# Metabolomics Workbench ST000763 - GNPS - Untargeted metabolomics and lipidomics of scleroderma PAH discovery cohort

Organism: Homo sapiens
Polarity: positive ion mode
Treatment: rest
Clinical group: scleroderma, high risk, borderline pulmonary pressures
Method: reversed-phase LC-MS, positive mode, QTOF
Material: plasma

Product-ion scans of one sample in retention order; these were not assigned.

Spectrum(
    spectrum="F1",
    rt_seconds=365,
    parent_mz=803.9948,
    mz_array=[125.0005,146.9839,184.0734,185.0768,186.0762,313.2780,496.3336,621.4825,745.4721,758.5468,758.5902,780.5565,782.5690,782.6195,783.5739,784.5768,801.0338,801.9734],
    intensity_array=[1.4,1.3,71.3,9.4,1.5,2.6,2.8,15.7,21.5,1.8,1.2,1.4,86.6,1.0,100.0,47.3,1.7,1.2]
)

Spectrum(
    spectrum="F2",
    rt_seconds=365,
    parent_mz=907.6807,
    mz_array=[629.5502,630.5530,806.5686,807.5686,808.5778,890.5787],
    intensity_array=[18.0,100.0,9.9,1.7,1.5,19.9]
)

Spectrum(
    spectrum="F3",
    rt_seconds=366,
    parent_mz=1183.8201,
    mz_array=[184.0736,621.4852,630.5421,717.5790,717.5942,718.5865,745.4861,758.5756,768.5699,780.5223,780.5516,781.5378,782.5715,783.5556,783.5828,804.5491,805.5664,806.5388,808.5709,828.5348,832.5804,1183.8339],
    intensity_array=[5.3,7.2,2.5,3.9,5.0,7.0,6.4,2.7,2.4,3.4,11.4,6.3,46.3,2.2,11.2,100.0,16.8,2.3,2.8,7.7,3.3,81.6]
)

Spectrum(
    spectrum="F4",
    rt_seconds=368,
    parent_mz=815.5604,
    mz_array=[124.9997,184.0723,185.0748,362.2729,458.2374,496.3492,526.3286,628.5270,628.5635,629.5325,629.5634,630.5490,696.4660,732.5872,741.5267,756.4576,756.4994,758.5825,782.5654,797.5780,812.9645,815.5618],
    intensity_array=[0.9,18.3,0.8,0.9,2.9,1.8,2.2,2.3,1.7,6.7,1.6,30.8,1.2,1.2,1.3,0.8,4.6,2.1,47.0,1.3,1.3,100.0]
)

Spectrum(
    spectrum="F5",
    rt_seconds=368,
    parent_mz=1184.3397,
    mz_array=[184.0747,621.4761,621.5025,622.4869,745.4836,758.5717,780.5568,781.5351,782.5682,783.5329,783.5737,784.5743,792.5753,794.5692,801.9975,804.5511,805.5546,1184.3372],
    intensity_array=[5.6,2.0,2.9,2.0,6.4,1.1,1.6,1.3,52.6,1.0,4.4,1.1,1.8,1.3,1.5,100.0,9.0,32.6]
)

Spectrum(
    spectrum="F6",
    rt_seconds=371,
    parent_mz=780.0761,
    mz_array=[146.9813,184.0731,185.0755,186.0777,575.5024,597.4849,721.4798,758.5655,759.5711,760.5740],
    intensity_array=[1.1,42.4,5.1,1.1,2.9,11.0,15.0,69.5,100.0,53.7]
)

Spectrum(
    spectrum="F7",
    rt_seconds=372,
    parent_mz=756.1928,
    mz_array=[124.9998,184.0727,185.0764],
    intensity_array=[3.9,100.0,10.2]
)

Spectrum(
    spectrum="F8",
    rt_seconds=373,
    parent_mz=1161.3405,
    mz_array=[184.0716,597.4845,598.4969,721.4835,745.4839,747.4863,758.5684,759.5751,760.5667,760.6040,780.5474,780.6014,781.5551,782.5670,783.5676,784.5773,804.5531,805.5509,805.5885,806.5616,807.5782,1161.3372],
    intensity_array=[17.0,3.3,4.4,2.1,2.8,2.0,100.0,43.0,7.4,2.3,71.2,2.8,51.3,94.7,22.0,11.2,24.9,22.8,2.5,24.1,3.2,97.0]
)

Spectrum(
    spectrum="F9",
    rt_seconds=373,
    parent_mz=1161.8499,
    mz_array=[184.0717,721.4632,721.5057,722.4695,758.5686,759.5745,760.5695,780.5518,781.5530,782.5690,783.5709,784.5854,785.5812,804.5197,804.5451,805.5588,806.5651,807.5804,808.5799,809.5876,810.5776,1161.8483],
    intensity_array=[12.1,1.5,1.2,2.4,100.0,24.8,5.8,26.0,19.9,38.4,23.0,8.1,2.2,1.1,3.4,10.7,19.1,5.5,38.6,1.1,1.3,34.8]
)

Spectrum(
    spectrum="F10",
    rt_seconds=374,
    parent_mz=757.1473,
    mz_array=[184.0724,185.0743,185.0878,186.0761,496.3436,502.3233,732.5934,754.5068,755.5450],
    intensity_array=[100.0,16.5,3.9,6.3,2.6,5.2,1.6,1.6,4.8]
)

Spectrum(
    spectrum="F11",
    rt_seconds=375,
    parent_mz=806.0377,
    mz_array=[124.9977,184.0728,185.0734,597.4901,601.5120,622.4865,623.5008,715.4553,746.4776,747.4921,758.5676,759.5717,771.5157,772.4938,780.5434,781.5510,782.5659,783.5762,784.5763,785.5845,786.5862,806.0439],
    intensity_array=[1.7,91.8,5.5,2.0,2.0,3.7,9.2,2.2,2.1,9.7,4.4,2.3,2.0,1.6,14.1,10.7,5.5,3.7,74.8,100.0,50.5,9.1]
)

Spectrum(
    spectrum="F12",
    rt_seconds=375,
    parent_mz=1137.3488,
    mz_array=[184.0719,758.5699,759.5698,759.5962,784.5748,808.5781,1137.3336,1137.3610],
    intensity_array=[6.4,100.0,11.7,1.0,2.1,15.9,1.7,1.3]
)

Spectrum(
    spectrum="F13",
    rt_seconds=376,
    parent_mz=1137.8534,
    mz_array=[184.0752,746.5696,747.5658,756.1515,757.1649,758.5609,759.5308,759.5698,784.5729,808.5785,810.6226,1137.8468],
    intensity_array=[7.6,1.5,2.1,1.6,3.5,100.0,2.2,52.8,4.7,8.0,4.3,10.6]
)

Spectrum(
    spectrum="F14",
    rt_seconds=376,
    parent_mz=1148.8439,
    mz_array=[184.0692,721.4811,732.5342,758.5635,759.5684,780.5421,780.5683,781.5491,781.5898,782.5508,784.5817,785.5852,806.5710,808.5484,808.6207,809.5790,1148.8413],
    intensity_array=[4.8,2.5,3.4,100.0,15.4,33.9,12.3,25.4,1.7,2.6,15.1,5.2,7.3,10.9,3.5,3.5,40.1]
)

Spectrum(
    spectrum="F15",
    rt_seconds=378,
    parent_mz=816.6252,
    mz_array=[184.0731,631.5535,758.5680,808.5797],
    intensity_array=[22.8,2.0,100.0,10.4]
)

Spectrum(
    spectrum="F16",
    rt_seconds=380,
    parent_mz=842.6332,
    mz_array=[184.0738,784.5835,842.6308],
    intensity_array=[12.8,100.0,38.9]
)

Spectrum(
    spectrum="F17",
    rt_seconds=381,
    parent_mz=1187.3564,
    mz_array=[184.0737,601.5063,623.5001,746.5728,747.4974,758.5698,772.5872,781.5441,782.5659,783.5774,784.5812,785.5913,786.5850,797.5877,804.5546,806.5663,807.5662,808.5862,809.5902,830.5494,831.5633,1187.3622],
    intensity_array=[8.0,1.6,2.8,2.4,6.0,2.8,1.9,2.0,6.8,2.4,81.4,13.2,2.6,1.7,2.0,100.0,13.5,13.4,4.3,1.7,3.0,56.1]
)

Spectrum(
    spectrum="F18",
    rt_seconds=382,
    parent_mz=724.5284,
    mz_array=[95.0841,219.1740,220.1789,290.2800,292.3021,335.2591,337.2708,361.2722,362.2404,363.2893,364.2610,388.2611,390.2760,458.2835,460.2708,565.4882,583.5058,609.5455,707.4955,707.5340,724.5226],
    intensity_array=[0.6,3.9,1.3,0.5,0.8,8.7,14.7,0.5,0.8,1.3,0.7,8.5,4.8,0.6,1.3,1.0,33.5,0.7,1.3,2.0,100.0]
)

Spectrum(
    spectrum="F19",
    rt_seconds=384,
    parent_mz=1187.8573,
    mz_array=[184.0732,623.5035,624.5085,747.4943,748.5016,758.5734,759.5729,772.5809,773.5900,782.5532,783.5798,784.5844,785.5868,786.5930,797.6005,806.5650,807.5674,808.5792,809.5659,809.6000,1187.8634],
    intensity_array=[8.2,3.5,1.2,6.1,3.3,1.7,1.5,15.1,6.4,1.3,1.3,100.0,50.2,1.7,1.2,90.6,55.0,10.2,1.3,1.3,50.2]
)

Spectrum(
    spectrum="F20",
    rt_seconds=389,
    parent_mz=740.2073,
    mz_array=[105.0697,146.9797,184.0756,186.0744,187.0769,313.2769,367.2894,535.5164,557.4814,598.5281,599.5048,681.4850,734.5550,734.5756,737.5870],
    intensity_array=[2.4,1.9,5.4,2.2,4.3,15.3,4.6,7.3,5.6,7.8,100.0,12.4,19.4,25.2,8.6]
)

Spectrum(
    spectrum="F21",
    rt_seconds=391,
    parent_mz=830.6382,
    mz_array=[184.0733,647.4998,742.5678,743.5748,771.4920,772.5846,830.6336],
    intensity_array=[13.8,4.3,2.2,12.7,5.3,100.0,26.6]
)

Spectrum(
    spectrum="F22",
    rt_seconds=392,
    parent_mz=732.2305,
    mz_array=[124.9996,184.0730,185.0760,714.5959,730.2715],
    intensity_array=[2.4,100.0,13.7,4.0,1.5]
)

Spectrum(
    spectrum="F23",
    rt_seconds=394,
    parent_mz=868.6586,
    mz_array=[184.0731,768.5914,769.5905,785.5884,810.6001,868.6500],
    intensity_array=[10.5,4.6,1.3,1.7,100.0,29.2]
)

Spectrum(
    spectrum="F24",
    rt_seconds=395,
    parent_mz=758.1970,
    mz_array=[124.9999,184.0732,185.0761,740.6109,756.1917],
    intensity_array=[2.8,100.0,10.7,3.1,1.8]
)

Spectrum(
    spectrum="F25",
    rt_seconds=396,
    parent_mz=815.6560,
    mz_array=[184.0732,185.0766,186.0789,630.5479,757.6166,758.5670,759.5679],
    intensity_array=[47.2,5.8,2.5,4.1,7.1,10.2,100.0]
)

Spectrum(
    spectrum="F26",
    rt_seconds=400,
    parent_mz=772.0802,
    mz_array=[86.0965,124.9999,184.0731,185.0771,186.0800,504.3446,578.5270,599.4998,600.5010,723.4933,724.4983,729.5050,760.5825,761.5843,762.5704,762.6103,769.1474,772.0730],
    intensity_array=[1.7,2.7,100.0,13.0,1.8,2.0,1.6,5.0,3.7,8.2,8.7,1.4,58.7,55.4,1.8,1.4,1.3,17.1]
)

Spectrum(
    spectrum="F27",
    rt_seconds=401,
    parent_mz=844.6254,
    mz_array=[184.0730,369.3505,757.6191,760.5745,761.5839,785.5277,786.5974,834.6011,835.6027,836.6102,837.6136,844.6237],
    intensity_array=[21.9,1.6,2.7,2.2,19.6,1.1,97.1,7.3,13.5,14.0,7.1,100.0]
)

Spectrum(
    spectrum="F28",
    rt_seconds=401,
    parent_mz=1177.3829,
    mz_array=[184.0738,748.5769,760.5825,761.5502,761.5826,782.5652,783.5734,784.5554,784.5886,786.5984,787.6102,794.6072,799.5919,808.5832,809.5950,810.6028,822.5732,832.5796,833.5778,834.5958,836.5980,856.6011],
    intensity_array=[11.9,3.9,100.0,3.5,9.5,20.8,9.6,4.0,4.8,31.3,7.0,10.0,7.9,31.8,10.1,5.9,4.7,9.9,3.1,46.7,3.1,5.0]
)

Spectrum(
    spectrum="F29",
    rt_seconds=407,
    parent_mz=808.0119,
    mz_array=[124.9991,184.0724,185.0753,625.5081,749.5027,786.5970,787.6014,788.6040],
    intensity_array=[1.1,49.1,5.6,3.8,3.2,68.4,100.0,49.9]
)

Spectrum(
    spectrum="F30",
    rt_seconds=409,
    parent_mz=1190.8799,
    mz_array=[184.0725,625.5112,749.5048,750.5141,786.5980,787.5997,788.5852,788.6083,808.5786,809.5818,810.5934,1190.8813],
    intensity_array=[7.4,3.5,6.7,2.9,95.9,41.4,1.6,1.4,100.0,55.3,13.7,56.5]
)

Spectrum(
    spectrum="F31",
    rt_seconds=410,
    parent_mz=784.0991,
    mz_array=[125.0005,184.0728,185.0749,782.1000],
    intensity_array=[2.4,100.0,7.6,2.1]
)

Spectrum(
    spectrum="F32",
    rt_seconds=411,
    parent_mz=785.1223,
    mz_array=[124.9991,184.0727,185.0766,186.0751,603.5259,760.5843,761.5933,782.5604,783.5647,783.6078],
    intensity_array=[3.1,100.0,12.6,2.3,2.3,10.5,5.3,9.4,7.9,2.5]
)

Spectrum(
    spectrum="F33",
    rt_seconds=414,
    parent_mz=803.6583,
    mz_array=[184.0733,185.0774,387.2846,413.2640,437.3136,662.5629,720.5818,743.5705,744.5945,745.5909,774.5948,785.6474,786.5958,787.6004,796.5792,797.5865,798.6005,803.6559],
    intensity_array=[22.7,1.6,0.6,3.3,1.3,0.6,1.4,2.1,3.2,38.1,1.4,1.2,1.0,0.7,2.4,0.9,1.1,100.0]
)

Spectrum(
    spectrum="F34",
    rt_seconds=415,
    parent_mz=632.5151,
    mz_array=[95.0867,121.1023,147.1170,149.1313,161.1327,163.1473,173.1294,177.1641,243.2118,245.2278,261.2213,263.2362,317.2488,333.2454,335.2590,337.2742,339.2882,517.4216,523.4619,531.4197,597.4882,615.4984],
    intensity_array=[1.2,1.8,1.4,1.2,1.2,3.6,1.6,1.7,6.4,1.3,8.7,2.3,1.7,1.6,34.7,100.0,3.7,1.7,1.6,2.1,53.5,75.8]
)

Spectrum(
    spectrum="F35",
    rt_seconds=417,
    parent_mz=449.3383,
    mz_array=[59.0635,193.0678,350.3466,449.3373],
    intensity_array=[46.3,1.9,5.1,100.0]
)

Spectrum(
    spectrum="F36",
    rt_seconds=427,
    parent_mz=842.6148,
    mz_array=[184.0735,369.3561,657.5914,659.5430,680.6087,723.5570,759.6466,769.3917,782.6226,783.5296,784.5956,786.6016,825.4748,842.6121],
    intensity_array=[4.6,1.2,0.7,2.7,0.7,1.1,1.4,0.6,6.8,10.2,6.1,10.8,1.5,100.0]
)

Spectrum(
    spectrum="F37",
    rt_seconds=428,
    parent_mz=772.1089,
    mz_array=[124.9996,184.0738,185.0784,492.3511,502.3433,579.5313,592.5626,598.5579,601.5154,630.5594,631.5557,722.5378,725.5225,754.6118,759.6378,761.6188,762.6014,763.6029,764.5873,764.6188,770.1705,772.1111],
    intensity_array=[2.4,100.0,6.9,2.1,2.5,3.3,3.1,6.2,2.7,8.4,7.5,9.6,3.3,2.0,30.0,2.3,49.2,12.7,2.4,2.7,3.5,10.0]
)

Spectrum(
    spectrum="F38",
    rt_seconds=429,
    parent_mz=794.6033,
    mz_array=[184.0742,653.5508,735.5306,794.6004],
    intensity_array=[12.5,20.8,2.7,100.0]
)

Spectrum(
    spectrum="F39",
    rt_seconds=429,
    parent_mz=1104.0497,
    mz_array=[264.2678,516.5240,534.5227,552.5381,552.5755,653.5413,782.6306,784.5665,784.5922,818.5961,1104.0402,1104.0657],
    intensity_array=[13.3,9.8,100.0,79.9,1.7,7.4,4.0,4.0,2.0,17.2,15.6,12.0]
)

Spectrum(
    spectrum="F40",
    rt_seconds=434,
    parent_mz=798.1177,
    mz_array=[86.0966,125.0005,184.0733,185.0767,624.5704,748.5579,751.5213,762.5920,784.5858,785.6490,786.6656,788.6111,789.6186,790.6102,798.1217],
    intensity_array=[1.7,2.7,100.0,10.3,5.0,9.4,3.1,3.5,2.0,32.0,3.8,48.3,6.3,2.9,16.2]
)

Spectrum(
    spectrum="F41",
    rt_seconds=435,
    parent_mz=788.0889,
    mz_array=[86.0979,124.9993,184.0732,185.0759,186.0765,524.3706,742.5362,769.6506,786.0889,788.0787],
    intensity_array=[1.0,2.6,100.0,7.4,2.4,1.2,1.3,1.3,3.5,1.0]
)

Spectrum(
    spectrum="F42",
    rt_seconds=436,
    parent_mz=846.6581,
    mz_array=[184.0730,759.5671,788.6149],
    intensity_array=[19.1,1.2,100.0]
)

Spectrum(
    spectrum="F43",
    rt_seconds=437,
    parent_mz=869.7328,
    mz_array=[184.0733,782.5739,784.5834,786.5969,793.6511,811.5977,811.6670],
    intensity_array=[16.5,3.8,1.9,1.2,1.2,7.6,100.0]
)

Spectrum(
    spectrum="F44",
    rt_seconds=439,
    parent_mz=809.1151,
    mz_array=[184.0733,624.5690,625.5709,626.5809,628.5962,650.5829,748.5399,748.5668,749.5652,750.5036,750.5699,751.5212,774.5721,781.6232,783.5704,783.6282,784.5848,784.6403,785.6442,786.5994,806.5639,809.1100],
    intensity_array=[70.6,21.5,67.7,22.5,7.3,7.6,10.3,7.4,86.7,8.9,41.9,7.7,11.1,10.4,7.3,20.9,41.6,10.5,9.0,6.2,8.5,100.0]
)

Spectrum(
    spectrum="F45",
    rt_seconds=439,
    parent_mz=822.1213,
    mz_array=[124.9982,184.0725,638.5863,650.5845,653.5499,748.5657,751.5204,762.5718,763.5988,764.6053,774.5758,777.5358,795.6479,807.6286,808.6349,809.6004,809.6473,810.6027,811.6421,819.0389,820.0038,822.1182],
    intensity_array=[2.8,100.0,8.7,7.5,3.8,7.5,3.9,15.3,18.7,3.0,11.1,3.0,3.3,26.2,4.3,3.6,6.8,54.7,5.4,3.3,3.0,39.6]
)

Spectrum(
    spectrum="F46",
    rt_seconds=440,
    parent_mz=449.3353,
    mz_array=[59.0633,162.9470,222.0211,331.2516,350.3398,410.3076,419.3101,420.3242,449.3346],
    intensity_array=[67.2,1.9,1.2,0.9,5.2,1.3,11.1,1.0,100.0]
)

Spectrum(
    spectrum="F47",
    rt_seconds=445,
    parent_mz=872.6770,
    mz_array=[184.0735,219.1738,813.5766,814.6312],
    intensity_array=[11.8,1.6,1.2,100.0]
)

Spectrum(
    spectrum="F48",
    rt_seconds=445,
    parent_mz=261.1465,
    mz_array=[54.9886,59.0583,98.9778,99.9838,140.0018,141.0046,141.0388,158.9977,159.0346,160.0010,160.0380,201.0630],
    intensity_array=[15.0,2.6,100.0,28.7,31.9,45.5,40.1,29.8,33.4,38.4,51.2,39.6]
)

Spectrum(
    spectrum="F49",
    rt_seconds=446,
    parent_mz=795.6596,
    mz_array=[612.5692,736.5619,793.0983],
    intensity_array=[49.5,100.0,2.9]
)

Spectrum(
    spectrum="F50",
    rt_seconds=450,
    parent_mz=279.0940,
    mz_array=[54.9905,57.0743,77.0402,88.1124,98.9759,121.0267,128.0580,133.0224,149.0223,158.0119,158.9967,159.0330,171.0376,173.0535,196.1072,201.0447,205.0857,219.0099,219.0554,219.0914,219.1261,279.0929],
    intensity_array=[1.2,1.2,1.6,5.0,62.7,1.1,1.6,1.0,77.3,1.6,43.7,49.6,2.1,3.5,2.3,41.2,6.5,1.2,24.5,8.8,1.3,100.0]
)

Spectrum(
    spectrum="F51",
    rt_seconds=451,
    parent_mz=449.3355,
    mz_array=[58.8900,59.0627,102.1283,162.9459,222.0230,240.0290,262.2488,350.3413,366.2202,410.3036,410.7998,417.9878,419.3107,419.8110,420.3139,432.3860,449.3370],
    intensity_array=[1.7,61.8,0.9,6.4,2.3,0.9,5.4,3.1,0.9,12.4,2.0,0.9,70.5,8.8,1.4,0.7,100.0]
)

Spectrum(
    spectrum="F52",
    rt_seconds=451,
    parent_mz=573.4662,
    mz_array=[59.0633,300.2682,314.2679,538.4755,538.5079,550.6176,573.4637],
    intensity_array=[24.3,4.0,4.1,12.5,11.7,1.1,100.0]
)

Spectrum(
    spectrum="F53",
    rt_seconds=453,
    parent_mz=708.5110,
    mz_array=[383.1412,439.2008,495.2664,551.3276,607.3910,663.4529,667.2383,708.5112],
    intensity_array=[0.8,3.5,16.9,23.9,37.3,74.4,2.8,100.0]
)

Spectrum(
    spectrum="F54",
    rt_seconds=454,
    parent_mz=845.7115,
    mz_array=[184.0730,758.5670,769.6484,786.5457,786.5909,787.5958,787.6653,789.6154,845.7086],
    intensity_array=[19.3,2.8,1.0,1.6,1.0,4.4,100.0,3.2,42.9]
)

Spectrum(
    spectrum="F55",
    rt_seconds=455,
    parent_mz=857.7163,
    mz_array=[184.0714,799.6652,857.7110],
    intensity_array=[14.2,100.0,40.6]
)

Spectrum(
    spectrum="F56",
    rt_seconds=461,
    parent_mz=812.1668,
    mz_array=[184.0731,185.0753,626.5866,627.5321,627.5859,628.5886,629.5538,652.6069,653.6006,750.5842,751.5801,752.5848,753.5592,776.5981,777.5965,782.6252,787.6682,788.6756,789.6726,809.6501,810.6567,812.1591],
    intensity_array=[90.1,4.9,11.8,3.0,12.0,18.2,3.7,8.3,4.0,18.1,18.9,32.2,14.3,18.6,15.8,3.5,70.9,69.4,2.8,100.0,96.0,68.6]
)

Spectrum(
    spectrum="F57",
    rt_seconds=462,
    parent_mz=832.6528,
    mz_array=[184.0732,185.0781,386.2785,447.3394,612.6064,627.5399,630.6122,634.6189,649.5095,652.6258,670.6304,691.5866,691.6104,729.5336,750.5656,773.5065,774.6385,788.6752,792.5614,803.1110,814.6665,832.6635],
    intensity_array=[10.2,1.6,1.0,0.7,1.7,0.7,1.8,0.8,8.2,5.3,12.1,1.8,2.4,2.2,0.7,9.5,31.7,1.0,0.7,2.1,1.3,100.0]
)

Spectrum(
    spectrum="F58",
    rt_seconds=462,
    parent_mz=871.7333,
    mz_array=[184.0724,811.6544,812.5632,813.6829,871.7354],
    intensity_array=[14.6,3.0,2.0,100.0,19.6]
)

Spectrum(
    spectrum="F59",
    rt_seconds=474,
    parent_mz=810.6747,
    mz_array=[184.0733,264.2690,600.6075,612.6061,614.6198,627.5858,630.6176,648.6270,751.5780,792.6677],
    intensity_array=[36.0,18.8,2.3,11.3,2.2,5.9,43.5,6.4,15.7,100.0]
)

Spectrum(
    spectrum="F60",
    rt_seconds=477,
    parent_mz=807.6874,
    mz_array=[184.0727,387.2883,388.2915,420.3245,421.3285,624.5070,624.6230,666.5901,748.4928,748.6177,807.6893],
    intensity_array=[1.3,1.3,1.3,1.0,0.6,0.6,5.4,1.1,0.6,19.2,100.0]
)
